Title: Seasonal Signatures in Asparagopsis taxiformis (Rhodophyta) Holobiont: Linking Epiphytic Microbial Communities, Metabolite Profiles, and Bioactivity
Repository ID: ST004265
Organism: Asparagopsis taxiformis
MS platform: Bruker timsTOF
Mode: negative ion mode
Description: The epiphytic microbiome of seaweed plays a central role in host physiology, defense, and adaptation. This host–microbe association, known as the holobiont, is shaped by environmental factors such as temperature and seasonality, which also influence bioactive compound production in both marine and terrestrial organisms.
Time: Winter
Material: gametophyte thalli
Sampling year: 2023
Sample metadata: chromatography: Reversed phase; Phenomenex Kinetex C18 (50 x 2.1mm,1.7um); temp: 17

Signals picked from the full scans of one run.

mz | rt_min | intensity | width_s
176.9497 | 11.70 | 2.4e3 | 24
420.9724 | 11.70 | 1.7e3 | 8
202.8912 | 11.70 | 1.7e3 | 8
180.9409 | 11.72 | 3.1e3 | 17
174.8874 | 11.72 | 2.3e3 | 12
279.8714 | 11.72 | 1.8e3 | 13
438.8179 | 11.72 | 1.7e3 | 9
358.8444 | 11.72 | 1.6e3 | 12
380.8484 | 11.72 | 1.5e3 | 7
132.9003 | 11.74 | 3.4e3 | 21
511.1829 | 11.74 | 2.0e3 | 11
199.8977 | 11.74 | 1.8e3 | 30
178.8446 | 11.74 | 1.6e3 | 25
384.8361 | 11.76 | 2.0e3 | 16
137.8921 | 11.78 | 2.6e3 | 21
382.8406 | 11.78 | 2.1e3 | 17
180.8423 | 11.78 | 1.4e3 | 19
256.8469 | 11.80 | 2.2e3 | 13
354.8540 | 11.81 | 3.2e3 | 34
274.8802 | 11.85 | 3.3e3 | 18
196.8693 | 11.87 | 2.1e3 | 15
134.9733 | 11.88 | 1.5e3 | 32
180.9265 | 11.90 | 1.8e3 | 18
246.8985 | 11.92 | 3.5e3 | 20
188.9056 | 11.92 | 2.9e3 | 51
351.3273 | 11.92 | 1.7e3 | 4
286.8911 | 11.95 | 3.4e3 | 20
118.9519 | 11.95 | 2.0e3 | 24
429.2137 | 11.95 | 1.8e3 | 8
248.8956 | 11.95 | 1.2e3 | 11
288.8885 | 11.95 | 1.2e3 | 11
392.8556 | 11.97 | 3.1e3 | 29
234.8722 | 12.01 | 1.5e3 | 13
240.8710 | 12.03 | 2.7e3 | 23
227.8308 | 12.03 | 1.6e3 | 31
116.9726 | 12.03 | 1.5e3 | 8
215.8381 | 12.03 | 1.5e3 | 14
242.8738 | 12.03 | 1.4e3 | 10
564.7925 | 12.03 | 1.1e3 | 9
456.8044 | 12.07 | 3.7e3 | 35
238.8706 | 12.07 | 1.9e3 | 17
237.8718 | 12.07 | 1.7e3 | 11
162.8937 | 12.10 | 2.2e3 | 23
562.7692 | 12.10 | 1.6e3 | 28
498.8203 | 12.10 | 1.4e3 | 13
368.8492 | 12.13 | 1.7e3 | 29
184.9680 | 12.13 | 1.4e3 | 30
156.9212 | 12.15 | 2.9e3 | 55
270.9427 | 12.15 | 2.3e3 | 114
428.8611 | 12.15 | 1.5e3 | 14
293.1761 | 12.15 | 1.4e3 | 18
160.8927 | 12.15 | 1.2e3 | 6
159.8939 | 12.15 | 1.2e3 | 11
652.7902 | 12.15 | 1.2e3 | 16
579.8126 | 12.17 | 2.1e3 | 17
403.8225 | 12.17 | 1.5e3 | 16
350.8396 | 12.19 | 3.7e3 | 38
456.8349 | 12.19 | 3.0e3 | 41
482.8715 | 12.19 | 1.9e3 | 25
559.8158 | 12.19 | 1.4e3 | 14
423.8188 | 12.19 | 1.4e3 | 14
373.8860 | 12.19 | 1.3e3 | 7
376.9071 | 12.21 | 3.3e3 | 47
632.7946 | 12.21 | 2.0e3 | 17
562.8006 | 12.21 | 1.9e3 | 26
930.6893 | 12.21 | 1.6e3 | 15
685.7764 | 12.21 | 1.4e3 | 5
390.8318 | 12.22 | 3.5e3 | 40
824.7254 | 12.22 | 3.3e3 | 23
718.7624 | 12.22 | 2.7e3 | 22
384.8767 | 12.22 | 2.2e3 | 39
166.9574 | 12.22 | 1.5e3 | 24
665.7806 | 12.24 | 2.0e3 | 17
428.8378 | 12.24 | 1.9e3 | 20
395.8509 | 12.24 | 1.8e3 | 29
628.7717 | 12.24 | 1.7e3 | 26
580.8128 | 12.24 | 1.7e3 | 32
668.7327 | 12.24 | 1.6e3 | 18
375.8551 | 12.26 | 3.0e3 | 30
522.8063 | 12.26 | 2.2e3 | 39
364.8781 | 12.26 | 1.4e3 | 8
140.9783 | 12.29 | 3.7e3 | 51
416.8998 | 12.29 | 2.5e3 | 40
496.7965 | 12.29 | 2.3e3 | 36
408.8561 | 12.29 | 1.8e3 | 19
328.8870 | 12.29 | 1.4e3 | 5
350.8704 | 12.31 | 3.7e3 | 48
310.8781 | 12.31 | 3.0e3 | 53
244.9063 | 12.31 | 2.4e3 | 64
640.7822 | 12.31 | 1.6e3 | 15
375.8700 | 12.31 | 1.4e3 | 8
220.9144 | 12.31 | 1.2e3 | 8
246.9427 | 12.33 | 2.2e3 | 44
474.8487 | 12.33 | 1.6e3 | 24
670.7551 | 12.33 | 1.2e3 | 14
458.8274 | 12.36 | 2.2e3 | 53
417.8608 | 12.36 | 1.7e3 | 34
192.9115 | 12.38 | 2.4e3 | 62
368.8846 | 12.39 | 1.4e3 | 20
556.7953 | 12.39 | 1.2e3 | 10
370.8729 | 12.41 | 2.3e3 | 48
540.8207 | 12.41 | 2.0e3 | 33
328.8824 | 12.41 | 1.4e3 | 9
304.9013 | 12.43 | 1.6e3 | 19
564.7920 | 12.46 | 1.8e3 | 24
310.9352 | 12.50 | 2.9e3 | 44
476.8371 | 12.50 | 1.6e3 | 25
220.9146 | 12.51 | 1.2e3 | 9
436.8437 | 12.55 | 2.1e3 | 47
166.9574 | 12.55 | 1.9e3 | 14
330.8799 | 12.57 | 1.4e3 | 41
264.9086 | 12.58 | 2.4e3 | 83
224.9160 | 12.77 | 2.1e3 | 63
500.8145 | 12.77 | 1.5e3 | 6
142.9962 | 12.84 | 1.1e3 | 8
154.9474 | 12.94 | 1.4e3 | 29
201.0257 | 13.27 | 1.4e3 | 17
144.9648 | 13.32 | 1.1e3 | 13
370.8742 | 13.41 | 1.5e3 | 13
264.9258 | 13.46 | 1.3e3 | 7
306.8978 | 13.49 | 1.8e3 | 45
364.8741 | 13.51 | 1.5e3 | 18
420.1881 | 13.53 | 2.1e3 | 4
376.9073 | 13.53 | 1.7e3 | 36
434.8456 | 13.54 | 2.7e3 | 49
344.8781 | 13.54 | 1.6e3 | 12
310.8780 | 13.56 | 2.6e3 | 45
262.9076 | 13.56 | 1.8e3 | 35
450.8216 | 13.56 | 1.3e3 | 7
500.8154 | 13.58 | 2.3e3 | 40
288.8876 | 13.59 | 2.5e3 | 73
204.9709 | 13.59 | 1.8e3 | 105
291.8963 | 13.59 | 1.6e3 | 16
417.8566 | 13.61 | 1.3e3 | 11
347.8871 | 13.61 | 1.2e3 | 7
456.8347 | 13.63 | 1.8e3 | 23
390.8325 | 13.65 | 1.6e3 | 10
612.7963 | 13.65 | 1.5e3 | 8
506.8327 | 13.67 | 2.5e3 | 34
416.8421 | 13.67 | 2.4e3 | 41
416.8995 | 13.67 | 1.5e3 | 20
312.8235 | 13.67 | 1.3e3 | 17
299.0443 | 13.69 | 3.5e3 | 14
184.9683 | 13.69 | 1.5e3 | 21
339.0032 | 13.71 | 2.1e3 | 9
262.0601 | 13.71 | 1.8e3 | 6
341.0451 | 13.71 | 1.7e3 | 10
512.9812 | 13.71 | 1.7e3 | 9
246.9430 | 13.71 | 1.3e3 | 14
407.0169 | 13.73 | 2.5e3 | 11
447.0092 | 13.75 | 1.3e3 | 5
284.8676 | 13.79 | 2.9e3 | 41
156.9433 | 13.79 | 1.7e3 | 62
204.9134 | 13.83 | 2.9e3 | 55
244.9061 | 13.85 | 2.5e3 | 38
161.1003 | 13.85 | 1.7e3 | 11
166.9577 | 13.85 | 1.7e3 | 38
174.8412 | 13.85 | 1.6e3 | 11
546.8260 | 13.85 | 1.0e3 | 7
456.8037 | 13.86 | 1.2e3 | 9
350.8394 | 13.88 | 2.0e3 | 36
246.8985 | 13.90 | 2.6e3 | 36
286.8909 | 13.93 | 1.9e3 | 26
352.8632 | 13.95 | 2.1e3 | 46
180.9262 | 13.95 | 1.4e3 | 17
206.1550 | 13.99 | 2.9e3 | 5
156.9211 | 13.99 | 2.7e3 | 47
311.1688 | 14.00 | 2.5e3 | 4
212.0753 | 14.02 | 1.5e3 | 4
305.2152 | 14.04 | 2.8e3 | 7
325.1844 | 14.09 | 2.4e3 | 5
339.2003 | 14.16 | 3.2e3 | 6
274.1815 | 14.17 | 1.7e3 | 4
276.7990 | 14.21 | 1.6e3 | 15
473.2831 | 14.23 | 2.6e3 | 4
325.3114 | 14.29 | 2.6e3 | 31
199.1706 | 14.31 | 3.6e3 | 6
172.8431 | 14.35 | 3.2e3 | 64
419.1518 | 14.35 | 2.9e3 | 23
443.1416 | 14.35 | 1.9e3 | 43
383.1747 | 14.35 | 1.4e3 | 8
174.8873 | 14.35 | 1.4e3 | 19
421.1486 | 14.36 | 1.3e3 | 6
587.3397 | 14.38 | 1.4e3 | 12
100.9336 | 14.40 | 2.8e3 | 33
429.2472 | 14.40 | 2.1e3 | 48
475.3860 | 14.40 | 1.6e3 | 25
679.5488 | 14.40 | 1.5e3 | 22
316.7399 | 14.40 | 1.4e3 | 19
170.8451 | 14.41 | 1.5e3 | 58
375.2938 | 14.43 | 3.1e3 | 24
312.2913 | 14.43 | 3.1e3 | 38
467.2313 | 14.43 | 2.4e3 | 35
453.2711 | 14.43 | 2.1e3 | 27
225.1861 | 14.43 | 2.0e3 | 4
351.3273 | 14.43 | 1.8e3 | 16
343.2676 | 14.43 | 1.7e3 | 32
520.3935 | 14.43 | 1.6e3 | 13
678.5527 | 14.43 | 1.5e3 | 22
409.2655 | 14.45 | 3.2e3 | 32
